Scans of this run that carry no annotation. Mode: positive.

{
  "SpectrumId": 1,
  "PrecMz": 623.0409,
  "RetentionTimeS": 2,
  "ms2": [[540.006, 100], [477.989, 35], [558.016, 35], [475.995, 20], [455.989, 19], [393.970, 18], [415.974, 14], [541.009, 13], [413.977, 10], [331.955, 9]]
}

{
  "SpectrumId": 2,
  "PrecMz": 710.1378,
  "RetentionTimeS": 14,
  "ms2": [[89.108, 100], [72.082, 43], [122.926, 15], [622.031, 10], [73.085, 7], [90.111, 7], [112.895, 4], [274.876, 4]]
}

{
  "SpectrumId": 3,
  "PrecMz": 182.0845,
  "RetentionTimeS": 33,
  "ms2": [[91.055, 100], [95.050, 28], [107.050, 28], [77.039, 20], [119.050, 15], [136.077, 12], [123.046, 8], [65.040, 8], [94.042, 6], [92.060, 5]]
}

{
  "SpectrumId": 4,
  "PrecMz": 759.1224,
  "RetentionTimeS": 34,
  "ms2": [[622.028, 100], [121.066, 34], [138.092, 19], [623.034, 14]]
}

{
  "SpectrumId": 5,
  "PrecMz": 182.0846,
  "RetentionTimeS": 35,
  "ms2": [[91.055, 100], [95.050, 26], [119.051, 18], [107.050, 18], [77.039, 10], [123.045, 10], [92.058, 8], [136.076, 7], [105.046, 7], [118.065, 6]]
}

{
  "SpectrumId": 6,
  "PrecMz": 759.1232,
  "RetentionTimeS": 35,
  "ms2": [[622.029, 100], [121.066, 36], [138.092, 24], [623.030, 16]]
}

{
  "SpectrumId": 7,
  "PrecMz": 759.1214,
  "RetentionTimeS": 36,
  "ms2": [[622.029, 100], [121.066, 33], [138.092, 20], [623.031, 14]]
}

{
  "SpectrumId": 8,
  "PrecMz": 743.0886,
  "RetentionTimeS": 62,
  "ms2": [[644.010, 100], [645.016, 18], [122.056, 11], [705.994, 5], [646.010, 5]]
}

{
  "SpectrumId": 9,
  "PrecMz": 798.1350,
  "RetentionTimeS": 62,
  "ms2": [[160.076, 100], [177.103, 26], [161.081, 13], [622.028, 11], [178.105, 7], [623.025, 4]]
}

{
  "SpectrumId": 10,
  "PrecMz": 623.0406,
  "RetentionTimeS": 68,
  "ms2": [[623.032, 100], [540.006, 91], [477.991, 37], [558.019, 31], [393.971, 17], [455.991, 17], [475.995, 16], [415.974, 14], [541.009, 12], [413.976, 11]]
}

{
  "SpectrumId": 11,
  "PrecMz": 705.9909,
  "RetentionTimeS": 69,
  "ms2": [[644.009, 100], [602.021, 18], [603.027, 13], [84.964, 9], [582.011, 8], [86.100, 8], [623.052, 7], [645.015, 7], [685.973, 7]]
}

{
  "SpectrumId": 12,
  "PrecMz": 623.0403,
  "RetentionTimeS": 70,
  "ms2": [[623.032, 100], [540.007, 86], [477.990, 34], [558.017, 32], [475.995, 18], [393.972, 16], [455.989, 14], [541.008, 11], [415.974, 10], [413.977, 10]]
}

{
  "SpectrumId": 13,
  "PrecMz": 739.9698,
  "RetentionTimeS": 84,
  "ms2": [[622.028, 100], [122.097, 18], [105.071, 15], [623.039, 9]]
}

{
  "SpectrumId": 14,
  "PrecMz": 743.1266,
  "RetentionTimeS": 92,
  "ms2": [[622.027, 100], [122.098, 23], [105.072, 18], [623.034, 16], [644.020, 13], [705.984, 13], [123.102, 5]]
}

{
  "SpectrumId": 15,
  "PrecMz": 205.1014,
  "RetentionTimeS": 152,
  "ms2": [[118.066, 100], [115.055, 62], [143.073, 52], [91.055, 39], [117.058, 39], [130.066, 38], [146.061, 33], [132.081, 33], [142.066, 28], [144.080, 26]]
}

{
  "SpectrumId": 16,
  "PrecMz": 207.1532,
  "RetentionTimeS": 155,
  "ms2": [[91.055, 100], [118.065, 49], [115.055, 25], [143.074, 18], [72.082, 14], [117.059, 10], [142.068, 7], [132.082, 6], [146.062, 5], [130.066, 5]]
}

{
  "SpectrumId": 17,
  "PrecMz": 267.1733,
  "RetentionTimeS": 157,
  "ms2": [[137.061, 100], [138.065, 12], [72.082, 11], [94.043, 5]]
}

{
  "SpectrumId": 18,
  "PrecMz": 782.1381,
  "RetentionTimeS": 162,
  "ms2": [[144.082, 100], [161.109, 27], [145.085, 18], [622.027, 15], [157.083, 14]]
}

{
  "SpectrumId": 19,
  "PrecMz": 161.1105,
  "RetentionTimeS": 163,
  "ms2": [[143.074, 100], [115.055, 83], [144.081, 51], [117.058, 39], [91.055, 38], [155.061, 20], [116.059, 19], [145.086, 18], [127.054, 17], [142.069, 13]]
}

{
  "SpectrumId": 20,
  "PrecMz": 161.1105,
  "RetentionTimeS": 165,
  "ms2": [[115.054, 100], [143.074, 81], [144.081, 54], [117.059, 52], [91.055, 47], [116.060, 17], [155.062, 12], [127.054, 10], [128.053, 10], [142.067, 10]]
}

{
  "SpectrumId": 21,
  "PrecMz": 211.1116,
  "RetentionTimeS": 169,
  "ms2": [[122.024, 100], [84.960, 29], [120.082, 23], [94.030, 22], [80.051, 20], [118.065, 13], [123.029, 12], [72.081, 10], [122.098, 8], [148.076, 7]]
}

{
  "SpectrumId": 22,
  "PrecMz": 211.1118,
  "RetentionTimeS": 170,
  "ms2": [[122.024, 100], [94.030, 17], [80.050, 14], [120.081, 14], [123.029, 10], [66.034, 9], [72.082, 9], [84.961, 8], [108.045, 7], [122.096, 6]]
}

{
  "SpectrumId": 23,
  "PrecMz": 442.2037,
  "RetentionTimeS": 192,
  "ms2": [[315.136, 100], [414.199, 20], [316.135, 17], [397.187, 14], [424.259, 13], [269.132, 12], [415.207, 11], [425.174, 11], [298.108, 8], [383.660, 6]]
}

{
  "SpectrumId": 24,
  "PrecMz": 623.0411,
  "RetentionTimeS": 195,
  "ms2": [[623.032, 100], [540.006, 71], [477.990, 26], [558.017, 22], [475.994, 13], [455.987, 13], [393.972, 12], [413.977, 9], [415.975, 8], [541.014, 7]]
}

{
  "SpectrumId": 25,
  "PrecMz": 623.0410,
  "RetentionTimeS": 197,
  "ms2": [[623.032, 100], [540.006, 94], [558.017, 35], [477.990, 33], [475.993, 18], [455.991, 16], [393.972, 15], [415.974, 13], [541.008, 12], [413.978, 9]]
}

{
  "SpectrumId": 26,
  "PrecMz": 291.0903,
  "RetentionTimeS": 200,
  "ms2": [[139.041, 100], [205.020, 16], [241.037, 11], [123.045, 10], [121.037, 9], [111.045, 8], [161.027, 7], [223.022, 6], [81.946, 5]]
}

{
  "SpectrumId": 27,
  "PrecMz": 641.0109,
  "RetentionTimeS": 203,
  "ms2": [[602.026, 100], [213.127, 64], [641.012, 32], [603.018, 30], [622.031, 30], [639.387, 24], [427.255, 23], [638.257, 20], [637.135, 18]]
}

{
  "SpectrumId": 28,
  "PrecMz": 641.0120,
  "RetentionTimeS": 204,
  "ms2": [[602.020, 100], [213.123, 80], [211.036, 24], [299.062, 23], [261.087, 22], [480.012, 21]]
}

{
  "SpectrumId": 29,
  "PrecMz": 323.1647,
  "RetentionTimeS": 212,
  "ms2": [[136.077, 100], [164.072, 79], [124.076, 29], [223.029, 14], [137.080, 13], [205.016, 9], [96.080, 8], [182.082, 7], [296.958, 7], [193.014, 6]]
}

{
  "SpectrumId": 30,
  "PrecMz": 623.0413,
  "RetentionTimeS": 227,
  "ms2": [[623.032, 100], [540.005, 88], [477.990, 28], [558.016, 26], [475.994, 16], [393.974, 16], [455.987, 14], [415.973, 11], [413.978, 10], [541.009, 9]]
}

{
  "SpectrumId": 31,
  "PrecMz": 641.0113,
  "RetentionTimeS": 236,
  "ms2": [[602.025, 100], [328.496, 26], [622.032, 26], [347.477, 20]]
}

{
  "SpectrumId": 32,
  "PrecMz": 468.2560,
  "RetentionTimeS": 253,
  "ms2": [[344.174, 100], [345.176, 31], [285.161, 26], [343.163, 16], [156.076, 10], [110.071, 9], [468.250, 6], [211.125, 5], [271.137, 4]]
}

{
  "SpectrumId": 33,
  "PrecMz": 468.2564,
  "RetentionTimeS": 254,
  "ms2": [[344.175, 100], [156.079, 24], [110.073, 22], [343.165, 15], [285.159, 15], [345.176, 11], [271.147, 9], [420.287, 8], [166.087, 5], [466.290, 5]]
}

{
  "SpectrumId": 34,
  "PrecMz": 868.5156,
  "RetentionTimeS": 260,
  "ms2": [[868.508, 100], [173.091, 3], [226.950, 3], [654.150, 2]]
}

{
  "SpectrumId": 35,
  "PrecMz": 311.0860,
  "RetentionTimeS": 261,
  "ms2": [[156.078, 100], [108.045, 55], [92.050, 29], [156.012, 29], [154.061, 16], [173.059, 12], [218.025, 7], [245.103, 7], [109.047, 6], [141.055, 6]]
}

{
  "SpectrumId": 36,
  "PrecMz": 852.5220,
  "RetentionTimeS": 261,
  "ms2": [[852.511, 100], [566.813, 2], [622.021, 2]]
}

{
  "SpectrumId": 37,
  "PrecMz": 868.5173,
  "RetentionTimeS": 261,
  "ms2": [[868.506, 100], [440.179, 11], [622.030, 7], [249.109, 6], [229.164, 6], [181.024, 5], [565.273, 5], [644.007, 5]]
}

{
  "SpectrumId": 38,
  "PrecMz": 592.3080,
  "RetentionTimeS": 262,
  "ms2": [[343.166, 100], [344.169, 27], [466.235, 14], [467.244, 13], [570.275, 7], [514.248, 5], [376.175, 4], [229.151, 4], [300.916, 4]]
}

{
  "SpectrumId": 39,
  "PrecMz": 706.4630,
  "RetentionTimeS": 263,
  "ms2": [[706.453, 100], [643.999, 16], [339.176, 7], [602.022, 6], [544.344, 6], [622.027, 5]]
}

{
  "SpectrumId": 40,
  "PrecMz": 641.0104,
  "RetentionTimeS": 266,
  "ms2": [[602.022, 100], [226.954, 61], [614.296, 56], [463.288, 54], [478.984, 50]]
}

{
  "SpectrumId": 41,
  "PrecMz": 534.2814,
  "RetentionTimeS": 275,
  "ms2": [[429.233, 100], [447.242, 95], [465.254, 83], [483.263, 63], [411.218, 39], [481.245, 31], [430.239, 29], [466.257, 26], [448.244, 25], [484.265, 19]]
}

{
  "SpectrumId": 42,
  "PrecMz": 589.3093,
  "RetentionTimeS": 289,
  "ms2": [[464.217, 100], [465.223, 80], [466.233, 48], [467.237, 27], [589.301, 24], [406.216, 24], [348.211, 21], [343.162, 15], [392.198, 13], [421.238, 13]]
}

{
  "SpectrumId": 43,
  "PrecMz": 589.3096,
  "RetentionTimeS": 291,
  "ms2": [[464.219, 100], [465.224, 75], [466.231, 36], [589.304, 24], [421.237, 20], [348.207, 19], [467.239, 12], [392.196, 11], [406.212, 11], [299.142, 10]]
}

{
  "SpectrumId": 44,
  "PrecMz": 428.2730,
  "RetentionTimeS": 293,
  "ms2": [[355.263, 100], [356.267, 30], [373.276, 23], [107.085, 20], [335.232, 20], [200.152, 16], [274.223, 15], [368.680, 14], [388.223, 13], [370.078, 13]]
}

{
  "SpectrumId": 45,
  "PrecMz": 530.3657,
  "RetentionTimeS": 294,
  "ms2": [[156.078, 100], [512.347, 96], [481.247, 89], [530.361, 50], [513.351, 45], [110.072, 44], [494.341, 35], [445.228, 34], [482.256, 34], [463.239, 23]]
}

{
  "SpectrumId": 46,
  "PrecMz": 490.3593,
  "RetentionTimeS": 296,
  "ms2": [[430.331, 100], [273.222, 65], [481.245, 49], [463.237, 36], [383.294, 32], [412.323, 27], [431.333, 24], [490.355, 23], [255.210, 22], [445.222, 20]]
}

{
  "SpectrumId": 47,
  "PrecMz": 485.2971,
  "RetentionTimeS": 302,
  "ms2": [[412.286, 100], [430.296, 28], [337.254, 27], [413.289, 26], [470.287, 17], [431.296, 12], [338.259, 11], [319.245, 10], [227.143, 7], [158.083, 5]]
}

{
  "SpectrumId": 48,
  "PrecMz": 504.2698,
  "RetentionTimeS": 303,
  "ms2": [[486.254, 100], [487.257, 27], [442.256, 23], [502.318, 20], [501.338, 20], [443.278, 17], [468.220, 15], [458.256, 15], [465.309, 14], [331.147, 13]]
}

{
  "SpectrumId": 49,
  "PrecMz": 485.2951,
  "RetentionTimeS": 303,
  "ms2": [[412.286, 100], [337.253, 37], [413.264, 25], [470.286, 22], [430.305, 11], [483.264, 10], [289.155, 8], [319.241, 8], [338.257, 7], [485.294, 7]]
}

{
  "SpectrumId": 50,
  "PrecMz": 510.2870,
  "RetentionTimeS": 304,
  "ms2": [[510.280, 100], [474.257, 20], [447.227, 8], [415.038, 7], [457.257, 7], [412.229, 7], [449.249, 6], [456.239, 6], [413.231, 5]]
}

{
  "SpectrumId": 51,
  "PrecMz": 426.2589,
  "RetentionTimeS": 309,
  "ms2": [[353.248, 100], [371.259, 45], [335.237, 33], [354.251, 22], [372.260, 12], [408.242, 10], [271.171, 10], [389.271, 9], [317.227, 8], [417.247, 8]]
}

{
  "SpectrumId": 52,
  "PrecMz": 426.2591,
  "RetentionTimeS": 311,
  "ms2": [[353.248, 100], [371.260, 42], [335.238, 35], [354.250, 27], [408.244, 14], [399.239, 12], [271.169, 11], [389.269, 10], [417.247, 10], [372.260, 10]]
}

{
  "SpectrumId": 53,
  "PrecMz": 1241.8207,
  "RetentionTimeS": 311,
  "ms2": [[835.532, 100], [836.537, 53], [429.262, 52], [837.541, 15], [430.266, 12], [629.891, 6], [629.390, 6]]
}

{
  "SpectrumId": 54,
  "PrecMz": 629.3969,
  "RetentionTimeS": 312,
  "ms2": [[435.259, 100], [417.248, 70], [425.247, 43], [426.251, 43], [353.247, 37], [435.760, 37], [429.262, 34], [371.262, 31], [434.253, 30], [389.268, 23]]
}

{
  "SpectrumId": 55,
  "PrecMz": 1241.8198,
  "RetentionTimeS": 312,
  "ms2": [[835.530, 100], [836.536, 68], [429.263, 61], [430.262, 18], [837.544, 18], [833.515, 13], [427.247, 8], [834.523, 8], [447.277, 5]]
}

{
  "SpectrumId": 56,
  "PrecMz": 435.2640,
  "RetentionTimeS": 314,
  "ms2": [[141.067, 100], [419.292, 76], [123.054, 74], [419.255, 51], [324.113, 49], [379.087, 44], [433.335, 42], [433.237, 39], [213.166, 38], [414.297, 36]]
}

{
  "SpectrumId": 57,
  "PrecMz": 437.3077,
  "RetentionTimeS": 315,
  "ms2": [[123.058, 100], [437.305, 66], [141.067, 64], [419.293, 13], [95.087, 10], [97.102, 9], [139.114, 8], [279.232, 7], [187.146, 7], [95.062, 7]]
}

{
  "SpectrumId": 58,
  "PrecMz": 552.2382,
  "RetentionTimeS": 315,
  "ms2": [[413.236, 100], [529.215, 83], [511.205, 81], [431.249, 77], [493.196, 62], [395.226, 56], [449.264, 55], [414.239, 36], [512.204, 33], [396.232, 20]]
}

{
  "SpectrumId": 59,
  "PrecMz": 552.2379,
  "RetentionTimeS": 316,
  "ms2": [[413.235, 100], [511.204, 99], [395.228, 74], [493.197, 70], [529.215, 65], [431.247, 57], [414.242, 34], [547.220, 30], [396.231, 26], [512.205, 25]]
}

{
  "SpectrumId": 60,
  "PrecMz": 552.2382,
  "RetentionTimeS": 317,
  "ms2": [[413.238, 100], [511.207, 80], [395.227, 58], [493.192, 47], [431.247, 44], [529.217, 43], [512.209, 22], [449.258, 22], [396.228, 20], [531.213, 18]]
}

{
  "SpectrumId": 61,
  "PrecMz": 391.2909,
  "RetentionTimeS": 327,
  "ms2": [[355.263, 100], [213.165, 71], [159.117, 49], [145.103, 44], [133.103, 42], [119.086, 41], [161.134, 38], [147.119, 37], [356.267, 34], [107.086, 31]]
}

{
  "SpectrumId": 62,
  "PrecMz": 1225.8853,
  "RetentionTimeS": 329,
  "ms2": [[817.582, 100], [818.586, 57], [373.275, 40], [819.588, 16], [355.267, 14], [799.571, 13], [374.278, 12], [800.573, 8], [391.285, 7]]
}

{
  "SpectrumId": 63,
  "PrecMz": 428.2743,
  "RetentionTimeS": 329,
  "ms2": [[355.265, 100], [356.267, 29], [373.276, 10], [357.270, 5], [245.155, 4]]
}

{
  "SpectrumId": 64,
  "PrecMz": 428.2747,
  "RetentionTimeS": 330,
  "ms2": [[355.264, 100], [356.268, 27], [373.274, 8], [245.156, 4], [337.253, 4]]
}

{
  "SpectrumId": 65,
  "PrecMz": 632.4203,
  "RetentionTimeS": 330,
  "ms2": [[355.264, 100], [373.275, 39], [356.265, 22], [465.251, 12], [431.284, 11], [374.277, 9], [428.269, 7], [466.253, 7], [357.269, 7], [447.243, 6]]
}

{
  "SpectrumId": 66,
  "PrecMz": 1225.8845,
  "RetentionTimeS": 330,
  "ms2": [[817.582, 100], [818.585, 54], [373.275, 43], [799.566, 15], [819.587, 15], [374.278, 14], [355.262, 13], [800.583, 8], [391.284, 6]]
}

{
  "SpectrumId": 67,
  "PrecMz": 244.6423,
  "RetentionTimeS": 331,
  "ms2": [[224.125, 100], [105.071, 55], [233.131, 40], [107.087, 38], [215.120, 37], [170.080, 36], [206.114, 31], [197.107, 28], [161.074, 26], [97.968, 26]]
}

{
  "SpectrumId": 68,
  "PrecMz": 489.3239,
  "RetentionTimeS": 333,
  "ms2": [[489.319, 100], [470.258, 27], [462.294, 11], [444.282, 11], [426.272, 10], [487.309, 9], [452.753, 8], [471.264, 8], [463.293, 7], [450.233, 6]]
}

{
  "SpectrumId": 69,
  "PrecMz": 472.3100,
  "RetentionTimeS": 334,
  "ms2": [[472.304, 100], [454.292, 12], [470.262, 4], [455.295, 3], [397.274, 3], [415.292, 3], [201.164, 3], [452.248, 2], [161.132, 2], [414.297, 2]]
}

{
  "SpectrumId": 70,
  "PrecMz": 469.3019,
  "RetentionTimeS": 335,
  "ms2": [[414.300, 100], [415.305, 22], [454.295, 19], [339.269, 11], [201.166, 10], [413.307, 8], [158.082, 8], [321.260, 8], [452.242, 7], [432.313, 7]]
}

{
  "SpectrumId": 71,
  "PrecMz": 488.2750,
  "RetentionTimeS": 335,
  "ms2": [[488.269, 100], [470.258, 37], [444.280, 17], [452.252, 13], [471.260, 9], [462.291, 9], [426.268, 8], [453.252, 8], [468.315, 6], [445.280, 6]]
}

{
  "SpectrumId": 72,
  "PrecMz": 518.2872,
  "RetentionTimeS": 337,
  "ms2": [[449.257, 100], [413.237, 63], [431.248, 63], [395.227, 41], [414.238, 37], [450.263, 36], [432.251, 28], [467.266, 27], [396.224, 11], [451.266, 10]]
}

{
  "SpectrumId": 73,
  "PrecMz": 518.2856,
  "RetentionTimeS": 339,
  "ms2": [[431.248, 100], [467.269, 90], [449.258, 79], [413.238, 56], [468.272, 35], [432.251, 33], [395.227, 33], [450.262, 24], [414.241, 13], [469.274, 7]]
}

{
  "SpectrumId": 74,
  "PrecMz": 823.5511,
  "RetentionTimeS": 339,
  "ms2": [[823.541, 100], [467.270, 100], [449.258, 62], [431.247, 57], [468.275, 17], [805.531, 16], [413.241, 16], [806.528, 15], [450.260, 15], [357.277, 13]]
}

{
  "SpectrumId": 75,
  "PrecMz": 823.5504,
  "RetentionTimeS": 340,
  "ms2": [[467.269, 100], [431.248, 47], [449.262, 31], [468.272, 25], [805.528, 24], [450.262, 23], [357.278, 15], [413.239, 14], [432.257, 14], [787.520, 12]]
}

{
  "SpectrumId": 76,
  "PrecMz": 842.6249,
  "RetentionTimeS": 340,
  "ms2": [[414.301, 100], [432.311, 31], [450.322, 30], [415.301, 22], [451.325, 12], [433.311, 11], [416.308, 7], [339.267, 5]]
}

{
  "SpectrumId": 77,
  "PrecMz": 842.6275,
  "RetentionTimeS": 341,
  "ms2": [[414.302, 100], [450.320, 40], [415.305, 30], [432.311, 25], [433.315, 15], [451.325, 12], [339.276, 8], [416.310, 8], [452.325, 6], [644.000, 5]]
}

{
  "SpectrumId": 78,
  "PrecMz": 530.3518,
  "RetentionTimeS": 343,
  "ms2": [[530.346, 100], [528.326, 26], [467.268, 10], [367.297, 6], [319.171, 6], [512.331, 5]]
}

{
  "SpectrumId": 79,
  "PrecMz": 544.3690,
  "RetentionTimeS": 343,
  "ms2": [[526.352, 100], [523.299, 54], [413.270, 46], [542.343, 46], [233.151, 45], [431.259, 43]]
}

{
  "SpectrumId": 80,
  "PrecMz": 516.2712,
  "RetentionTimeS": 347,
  "ms2": [[465.255, 100], [447.243, 31], [466.256, 30], [429.231, 27], [448.245, 9], [430.235, 6], [493.249, 5], [467.258, 4]]
}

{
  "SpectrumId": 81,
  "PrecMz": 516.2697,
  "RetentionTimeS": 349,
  "ms2": [[465.252, 100], [447.242, 39], [466.257, 28], [429.232, 25], [448.244, 11], [430.234, 8], [493.254, 4]]
}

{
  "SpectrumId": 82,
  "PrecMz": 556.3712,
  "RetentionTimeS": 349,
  "ms2": [[166.088, 100], [337.253, 68], [502.330, 39], [120.081, 31], [319.243, 30], [338.256, 24], [248.127, 22], [503.336, 21], [182.083, 20], [213.164, 15]]
}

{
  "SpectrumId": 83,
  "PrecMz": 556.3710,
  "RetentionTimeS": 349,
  "ms2": [[166.087, 100], [337.252, 83], [502.330, 74], [120.082, 42], [319.245, 33], [338.258, 26], [227.144, 24], [209.133, 21], [213.167, 20], [503.334, 20]]
}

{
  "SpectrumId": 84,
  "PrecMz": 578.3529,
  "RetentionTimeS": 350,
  "ms2": [[578.346, 100], [413.239, 29], [395.232, 24], [142.939, 15], [465.254, 13], [560.338, 12], [154.933, 11], [188.070, 11], [136.920, 11], [414.240, 10]]
}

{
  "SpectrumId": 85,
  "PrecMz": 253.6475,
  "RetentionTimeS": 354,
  "ms2": [[224.125, 100], [215.121, 52], [206.114, 29], [187.108, 26], [197.111, 25], [233.130, 25], [196.110, 19], [178.104, 12], [121.104, 12], [159.120, 11]]
}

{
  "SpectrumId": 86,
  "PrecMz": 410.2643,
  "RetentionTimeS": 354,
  "ms2": [[355.263, 100], [337.252, 48], [373.275, 34], [356.265, 26], [357.276, 20], [374.278, 17], [338.257, 14], [392.249, 12], [358.279, 7], [401.256, 7]]
}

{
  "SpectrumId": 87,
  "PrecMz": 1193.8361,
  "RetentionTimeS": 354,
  "ms2": [[413.267, 100], [415.282, 66], [803.542, 42], [414.271, 26], [805.560, 26], [804.548, 22], [416.285, 16], [806.560, 6], [431.275, 4]]
}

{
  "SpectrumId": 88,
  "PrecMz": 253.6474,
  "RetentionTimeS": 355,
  "ms2": [[224.126, 100], [215.120, 68], [196.114, 21], [233.130, 18], [197.111, 16], [206.114, 15], [161.134, 13], [105.069, 12], [96.999, 11], [187.106, 10]]
}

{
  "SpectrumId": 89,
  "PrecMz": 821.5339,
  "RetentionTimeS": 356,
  "ms2": [[821.525, 100], [447.244, 73], [465.254, 31], [429.234, 21], [448.243, 15], [819.510, 14], [373.274, 8], [430.235, 8], [466.258, 6], [805.522, 5]]
}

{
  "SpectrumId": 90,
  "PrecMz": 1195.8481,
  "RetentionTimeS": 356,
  "ms2": [[413.266, 100], [415.283, 58], [803.544, 33], [414.272, 29], [805.556, 23], [804.545, 14], [806.563, 12], [416.287, 11], [807.569, 4]]
}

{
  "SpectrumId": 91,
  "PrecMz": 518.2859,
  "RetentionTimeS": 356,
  "ms2": [[447.243, 100], [449.256, 71], [431.249, 68], [465.254, 56], [467.269, 42], [429.234, 38], [413.239, 36], [448.248, 32], [450.264, 17], [414.239, 16]]
}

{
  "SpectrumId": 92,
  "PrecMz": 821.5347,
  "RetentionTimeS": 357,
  "ms2": [[821.524, 100], [819.508, 65], [435.246, 40], [624.367, 26], [447.242, 24], [465.250, 21], [429.238, 21], [373.276, 20], [805.521, 19], [625.375, 16]]
}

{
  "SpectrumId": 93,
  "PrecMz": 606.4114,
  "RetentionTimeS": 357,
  "ms2": [[410.258, 100], [410.760, 58], [401.253, 34], [373.275, 23], [411.262, 19], [401.756, 18], [355.262, 12], [402.256, 8], [357.276, 8], [309.259, 6]]
}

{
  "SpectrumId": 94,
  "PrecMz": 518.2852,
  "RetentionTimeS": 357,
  "ms2": [[465.251, 100], [447.243, 100], [429.232, 58], [449.255, 28], [466.256, 28], [431.247, 25], [448.245, 22], [467.267, 21], [413.236, 14], [430.237, 13]]
}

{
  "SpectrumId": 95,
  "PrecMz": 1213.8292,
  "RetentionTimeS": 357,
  "ms2": [[819.510, 100], [825.527, 89], [820.512, 72], [826.529, 42], [821.516, 28], [1210.789, 19], [827.531, 12], [1211.797, 10], [822.518, 8], [435.249, 7]]
}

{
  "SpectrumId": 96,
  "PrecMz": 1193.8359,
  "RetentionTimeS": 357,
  "ms2": [[803.543, 100], [413.267, 93], [804.547, 49], [414.271, 26], [805.550, 14], [605.398, 4]]
}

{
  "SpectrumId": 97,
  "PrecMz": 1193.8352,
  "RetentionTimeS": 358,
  "ms2": [[803.543, 100], [413.267, 97], [804.546, 57], [414.272, 27], [805.549, 18], [605.396, 4]]
}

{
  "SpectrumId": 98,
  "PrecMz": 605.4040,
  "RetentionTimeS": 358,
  "ms2": [[605.397, 100], [410.258, 97], [410.760, 46], [401.253, 36], [373.274, 30], [355.264, 18], [309.258, 17], [401.754, 15], [411.262, 11], [391.286, 8]]
}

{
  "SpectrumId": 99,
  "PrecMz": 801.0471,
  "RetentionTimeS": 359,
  "ms2": [[413.267, 100], [414.270, 20], [605.397, 14], [605.898, 11], [391.285, 5], [606.400, 4]]
}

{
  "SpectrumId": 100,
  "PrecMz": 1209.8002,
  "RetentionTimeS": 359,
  "ms2": [[819.508, 100], [820.510, 45], [825.524, 30], [821.513, 14], [826.527, 6], [837.521, 5]]
}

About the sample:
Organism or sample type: Homo sapiens
Mass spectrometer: maXis
Study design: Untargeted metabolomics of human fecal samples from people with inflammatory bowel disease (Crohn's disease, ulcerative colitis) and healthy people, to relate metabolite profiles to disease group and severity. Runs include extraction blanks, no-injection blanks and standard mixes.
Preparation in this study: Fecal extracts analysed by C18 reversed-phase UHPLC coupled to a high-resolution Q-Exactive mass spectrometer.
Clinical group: Crohn's disease
Material: feces
Dataset: IBD Severity Part 2 Human Samples
MassIVE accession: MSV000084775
